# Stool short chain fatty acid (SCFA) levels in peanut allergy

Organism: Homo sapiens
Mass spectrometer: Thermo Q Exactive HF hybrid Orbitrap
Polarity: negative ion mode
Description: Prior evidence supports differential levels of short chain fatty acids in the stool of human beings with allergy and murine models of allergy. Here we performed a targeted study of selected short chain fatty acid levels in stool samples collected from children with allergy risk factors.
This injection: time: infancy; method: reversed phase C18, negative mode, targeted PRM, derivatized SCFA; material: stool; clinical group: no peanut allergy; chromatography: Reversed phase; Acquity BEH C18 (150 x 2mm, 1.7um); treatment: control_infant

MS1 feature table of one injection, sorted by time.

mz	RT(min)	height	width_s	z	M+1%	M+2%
241.1081	6.69	5.0e3	7	-	-	-
424.8186	6.69	4.9e3	13	-	-	-
243.1237	6.69	1.9e4	55	-	-	-
237.9243	6.69	5.5e3	2	-	-	-
259.9096	6.69	4.9e3	8	-	-	-
239.1287	6.70	4.7e3	5	-	-	-
432.2368	6.70	1.8e4	3	-	-	-
386.2317	6.70	1.2e4	3	-	-	-
385.2237	6.70	7.4e3	3	-	-	-
165.9298	6.70	5.6e3	4	-	-	-
449.2273	6.71	1.5e4	2	-	-	-
422.2083	6.71	1.0e4	2	-	-	-
219.8623	6.71	4.8e3	13	-	-	-
202.9179	6.71	5.6e3	2	-	-	-
159.8860	6.71	5.1e3	6	-	-	-
171.0192	6.72	6.3e3	11	-	-	-
182.9209	6.72	6.0e3	9	-	-	-
295.8819	6.72	4.8e3	10	-	-	-
160.9143	6.73	7.0e3	6	-	-	-
171.8312	6.73	6.5e3	4	-	-	-
165.8936	6.73	5.5e3	19	-	-	-
301.9346	6.74	5.1e3	14	-	-	-
263.8896	6.74	6.0e3	10	-	-	-
390.8747	6.74	5.5e3	15	-	-	-
381.1783	6.74	1.1e4	3	-	-	-
249.0320	6.74	7.8e3	8	-	-	-
191.9305	6.74	5.2e3	4	-	-	-
238.8898	6.74	4.9e3	7	-	-	-
238.0468	6.75	7.4e3	3	-	-	-
191.9303	6.75	5.5e3	4	-	-	-
239.9350	6.75	5.0e3	5	-	-	-
355.8555	6.75	5.0e3	4	-	-	-
267.8481	6.75	1.1e4	63	-	-	-
360.2396	6.75	5.9e3	8	-	-	-
161.8932	6.75	5.6e3	2	-	-	-
175.0605	6.75	5.5e3	2	-	-	-
256.8951	6.75	5.2e3	9	-	-	-
329.8388	6.75	5.0e3	6	-	-	-
314.9530	6.75	4.8e3	1	-	-	-
174.9142	6.76	1.4e4	9	-	-	-
